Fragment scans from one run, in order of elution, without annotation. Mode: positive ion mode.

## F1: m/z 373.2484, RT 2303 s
peaks <- data.frame(mz_array = c(172.1121, 227.1754, 228.1747, 245.2012, 337.2122, 355.2228, 373.2485),
  intensity_array = c(1, 1, 4, 6, 23, 100, 28))

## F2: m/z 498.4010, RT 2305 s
peaks <- data.frame(mz_array = c(190.9815, 197.0776, 273.7127, 312.0049, 327.6773, 336.2221, 337.2126, 355.2236, 382.2342, 394.2760, 435.3184, 447.0065, 454.3467, 481.1027, 481.3044, 481.3398, 482.0674, 482.3464),
  intensity_array = c(6, 5, 5, 6, 6, 7, 24, 16, 9, 5, 6, 5, 18, 24, 37, 100, 7, 14))

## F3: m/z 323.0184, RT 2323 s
peaks <- data.frame(mz_array = c(175.0022, 223.0388, 251.0339, 295.0237, 304.0242, 305.0275, 305.2226, 306.0759, 323.0186),
  intensity_array = c(1, 1, 16, 21, 44, 11, 1, 2, 100))

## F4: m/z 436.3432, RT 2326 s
peaks <- data.frame(mz_array = c(182.1540, 209.1649, 210.1489, 210.1682, 211.1523, 226.1914, 227.1948, 228.1594, 308.2697, 309.2535, 318.2175, 325.2960, 326.2803, 335.2441, 336.2281, 337.2316, 417.3224, 418.3436),
  intensity_array = c(2, 22, 15, 5, 3, 49, 10, 4, 1, 2, 1, 3, 4, 6, 100, 37, 34, 34))

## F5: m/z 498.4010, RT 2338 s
peaks <- data.frame(mz_array = c(245.1869, 255.1712, 337.2132, 354.2769, 355.2240, 371.3035, 453.3453, 463.3292, 471.3556, 481.3402),
  intensity_array = c(3, 10, 12, 2, 11, 1, 2, 2, 9, 100))

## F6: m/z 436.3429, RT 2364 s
peaks <- data.frame(mz_array = c(182.1540, 209.1649, 210.1489, 210.1682, 211.1523, 226.1915, 227.1949, 228.1594, 308.2699, 309.2538, 325.2960, 326.2802, 335.2444, 336.2281, 337.2316, 417.3224, 418.3436, 436.3364),
  intensity_array = c(2, 21, 15, 6, 4, 48, 12, 4, 1, 3, 2, 4, 5, 100, 46, 34, 36, 19))

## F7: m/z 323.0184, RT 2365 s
peaks <- data.frame(mz_array = c(175.0024, 251.0339, 295.0237, 304.0241, 305.0276, 323.0187),
  intensity_array = c(2, 4, 6, 100, 22, 47))

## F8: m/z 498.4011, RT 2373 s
peaks <- data.frame(mz_array = c(182.8850, 192.1156, 216.1250, 255.1714, 298.2014, 337.2126, 340.8354, 354.2381, 355.2233, 376.2554, 453.3387, 454.3492, 471.3551, 480.9923, 481.1050, 481.3068, 481.3399, 482.3225),
  intensity_array = c(2, 2, 3, 11, 3, 14, 3, 3, 12, 3, 3, 6, 8, 3, 6, 9, 100, 3))

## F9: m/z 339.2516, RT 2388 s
peaks <- data.frame(mz_array = c(98.0964, 208.1332, 210.1489, 211.1522, 227.1756, 228.1594, 241.0032, 267.2068, 275.7200, 282.1938, 290.7072, 307.2016, 321.2169, 324.2636, 330.2465, 330.7384),
  intensity_array = c(2, 2, 3, 1, 2, 1, 2, 5, 5, 12, 54, 18, 2, 2, 10, 100))

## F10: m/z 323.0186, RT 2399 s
peaks <- data.frame(mz_array = c(175.0024, 251.0339, 279.0288, 295.0237, 304.0240, 305.0275, 323.0186),
  intensity_array = c(2, 3, 1, 5, 100, 17, 52))

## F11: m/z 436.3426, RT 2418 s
peaks <- data.frame(mz_array = c(182.1540, 209.1649, 210.1490, 210.1682, 211.1522, 226.1914, 227.1948, 228.1595, 309.2535, 325.2965, 326.2805, 335.2443, 336.2281, 337.2316, 417.3224, 418.3255, 418.3431, 436.3364),
  intensity_array = c(2, 24, 17, 7, 6, 51, 16, 3, 2, 2, 4, 5, 100, 60, 32, 27, 21, 20))

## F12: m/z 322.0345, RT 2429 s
peaks <- data.frame(mz_array = c(175.0025, 213.0658, 214.0736, 303.0401, 304.0240, 322.0347),
  intensity_array = c(2, 1, 2, 17, 100, 19))

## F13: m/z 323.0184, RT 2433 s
peaks <- data.frame(mz_array = c(175.0023, 213.0660, 214.0740, 229.0609, 251.0340, 295.0237, 304.0241, 305.0275, 323.0186),
  intensity_array = c(1, 1, 2, 1, 9, 12, 100, 23, 76))

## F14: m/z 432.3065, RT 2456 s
peaks <- data.frame(mz_array = c(120.0237, 123.1051, 177.9140, 208.9532, 209.8681, 210.9502, 224.1113, 268.2435, 318.9212, 320.9192, 321.9238, 322.9160, 341.3418, 369.0236, 386.0864, 387.0903, 414.0626, 414.1450),
  intensity_array = c(7, 4, 5, 14, 4, 12, 4, 4, 12, 100, 10, 68, 5, 4, 5, 77, 39, 11))

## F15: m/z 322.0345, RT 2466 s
peaks <- data.frame(mz_array = c(175.0024, 213.0660, 214.0737, 251.0339, 295.0238, 303.0400, 304.0241, 322.0347),
  intensity_array = c(2, 1, 2, 4, 5, 14, 100, 12))

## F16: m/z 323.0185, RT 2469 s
peaks <- data.frame(mz_array = c(175.0022, 213.0659, 214.0739, 223.0388, 251.0339, 295.0237, 304.0241, 305.0276, 305.2223, 306.0755, 323.0186),
  intensity_array = c(2, 1, 2, 1, 14, 20, 95, 23, 10, 1, 100))

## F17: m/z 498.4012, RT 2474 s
peaks <- data.frame(mz_array = c(126.9527, 137.9494, 181.1367, 244.2696, 246.0640, 258.0898, 298.8774, 339.8965, 358.7617, 361.7725, 364.3965, 395.6741, 414.9242, 453.1642, 453.3429, 459.4278, 481.1026, 481.3350),
  intensity_array = c(6, 6, 6, 7, 6, 6, 5, 6, 6, 6, 6, 6, 6, 100, 51, 6, 15, 12))

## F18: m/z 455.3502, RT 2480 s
peaks <- data.frame(mz_array = c(209.1649, 210.1488, 210.1683, 211.1522, 211.1716, 226.1914, 227.1948, 327.2841, 336.2283, 337.2317, 338.2342, 344.3102, 418.3260, 419.3290, 435.3326, 436.3364, 437.3392, 455.3498),
  intensity_array = c(22, 5, 22, 4, 2, 6, 7, 2, 7, 20, 3, 2, 7, 2, 2, 100, 42, 50))

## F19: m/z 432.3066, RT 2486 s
peaks <- data.frame(mz_array = c(136.9013, 173.0124, 192.0338, 208.9533, 210.9502, 265.1288, 290.0347, 318.9212, 319.9267, 320.9190, 321.9232, 322.9160, 351.1792, 387.0906, 396.0491, 414.0796, 414.1458, 415.0632),
  intensity_array = c(3, 3, 3, 14, 24, 3, 3, 14, 5, 100, 9, 70, 5, 55, 4, 48, 6, 7))

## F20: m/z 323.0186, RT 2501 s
peaks <- data.frame(mz_array = c(175.0022, 214.0742, 223.0388, 251.0339, 295.0238, 304.0241, 305.0276, 305.2223, 306.0757, 323.0186),
  intensity_array = c(1, 1, 1, 14, 18, 80, 19, 4, 1, 100))

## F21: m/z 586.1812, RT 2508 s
peaks <- data.frame(mz_array = c(243.8750, 306.2343, 336.2195, 337.2142, 338.2157, 341.2447, 355.2239, 358.2721, 400.0653, 454.3277, 467.3471, 485.3591, 541.1263, 549.4049, 550.4056, 558.7906, 567.4135, 568.4171),
  intensity_array = c(1, 1, 1, 3, 1, 7, 3, 1, 1, 1, 1, 1, 100, 5, 2, 1, 43, 24))

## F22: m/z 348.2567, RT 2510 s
peaks <- data.frame(mz_array = c(210.1488, 226.1438, 227.1755, 228.1596, 267.8665, 269.8641, 276.2120, 282.1938, 284.7250, 290.7071, 303.0397, 321.0509, 330.7384, 331.0717, 337.2118, 339.2517, 339.7435, 342.2749),
  intensity_array = c(1, 4, 1, 1, 2, 1, 10, 6, 3, 14, 1, 4, 9, 1, 1, 29, 100, 1))

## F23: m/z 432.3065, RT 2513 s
peaks <- data.frame(mz_array = c(115.8714, 161.9348, 199.0013, 208.9533, 209.9261, 210.9504, 232.1349, 288.8293, 306.1302, 318.9220, 320.9192, 322.9162, 328.3362, 329.9496, 354.8950, 359.7239, 388.0938, 415.0808),
  intensity_array = c(3, 3, 3, 14, 3, 15, 3, 3, 4, 8, 100, 63, 3, 4, 6, 3, 8, 8))

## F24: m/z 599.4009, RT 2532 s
peaks <- data.frame(mz_array = c(210.1505, 245.1879, 336.2308, 337.2146, 338.2181, 354.2415, 355.2255, 356.2288, 435.3364, 436.3204, 453.3471, 454.3304, 471.3577, 563.3850, 564.3884, 581.3954, 582.3987, 599.4054),
  intensity_array = c(9, 5, 5, 40, 4, 2, 32, 4, 4, 7, 15, 8, 4, 49, 11, 100, 27, 89))

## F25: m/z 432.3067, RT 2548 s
peaks <- data.frame(mz_array = c(182.9075, 187.2323, 208.9529, 209.1651, 210.9504, 212.9485, 259.2272, 292.0188, 318.9223, 320.9192, 321.9221, 322.9161, 335.0026, 336.2283, 388.0913, 395.9524, 415.0659, 415.0913),
  intensity_array = c(3, 3, 11, 8, 22, 3, 3, 3, 8, 100, 5, 80, 4, 4, 5, 3, 6, 3))

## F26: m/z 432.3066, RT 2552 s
peaks <- data.frame(mz_array = c(208.9530, 210.9505, 214.8642, 248.8405, 263.8474, 303.9037, 318.9222, 320.9192, 321.9226, 322.9163, 350.1377, 358.0610, 386.0860, 387.0905, 387.1799, 387.2394, 414.0791, 414.2790),
  intensity_array = c(17, 17, 3, 3, 3, 2, 14, 100, 10, 68, 3, 3, 6, 41, 4, 3, 20, 3))

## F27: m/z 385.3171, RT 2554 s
peaks <- data.frame(mz_array = c(144.8268, 175.0022, 247.8851, 311.2668, 334.7276, 335.1989, 335.2299, 340.2600, 350.0667, 353.2068, 357.0586, 362.7878, 367.0921, 367.2224, 368.0765, 370.3858, 374.0798, 381.0819),
  intensity_array = c(4, 4, 4, 3, 35, 5, 16, 12, 7, 38, 10, 6, 29, 22, 100, 4, 4, 4))

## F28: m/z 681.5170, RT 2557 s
peaks <- data.frame(mz_array = c(209.1655, 226.1919, 326.2811, 327.2847, 336.2290, 337.2324, 435.3343, 436.3375, 437.3408, 452.3608, 453.3647, 454.3476, 553.4517, 563.4008, 644.4960, 662.5065, 663.5096, 681.5193),
  intensity_array = c(4, 2, 3, 3, 6, 5, 14, 25, 4, 2, 4, 4, 2, 3, 3, 21, 9, 100))

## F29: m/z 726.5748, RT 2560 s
peaks <- data.frame(mz_array = c(329.2643, 337.2123, 338.2152, 499.3679, 564.3830, 581.4097, 582.3953, 584.4576, 595.3929, 609.4048, 612.4882, 663.4533, 664.4846, 670.4570, 681.4606, 682.4937, 690.4636, 708.4736),
  intensity_array = c(3, 4, 3, 5, 4, 5, 4, 3, 4, 15, 6, 4, 4, 4, 7, 23, 20, 100))

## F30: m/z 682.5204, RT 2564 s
peaks <- data.frame(mz_array = c(209.1654, 210.1687, 326.2810, 327.2845, 336.2289, 337.2322, 338.2347, 435.3340, 436.3374, 437.3404, 453.3642, 454.3683, 455.3507, 554.4554, 645.4988, 663.5090, 664.5117, 682.5213),
  intensity_array = c(2, 1, 1, 2, 2, 3, 2, 3, 8, 9, 2, 2, 2, 2, 2, 12, 3, 100))

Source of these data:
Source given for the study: environmental samples
MS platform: LTQ Orbitrap Velos Pro
Study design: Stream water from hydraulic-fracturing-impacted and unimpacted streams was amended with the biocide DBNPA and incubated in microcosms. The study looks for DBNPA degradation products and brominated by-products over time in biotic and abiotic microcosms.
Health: hydraulic fracturing impacted
Treatment: DBNPA biocide
Time: day 21
Microcosm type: abiotic
Setting: Alex Branch stream
Material: stream water
Project: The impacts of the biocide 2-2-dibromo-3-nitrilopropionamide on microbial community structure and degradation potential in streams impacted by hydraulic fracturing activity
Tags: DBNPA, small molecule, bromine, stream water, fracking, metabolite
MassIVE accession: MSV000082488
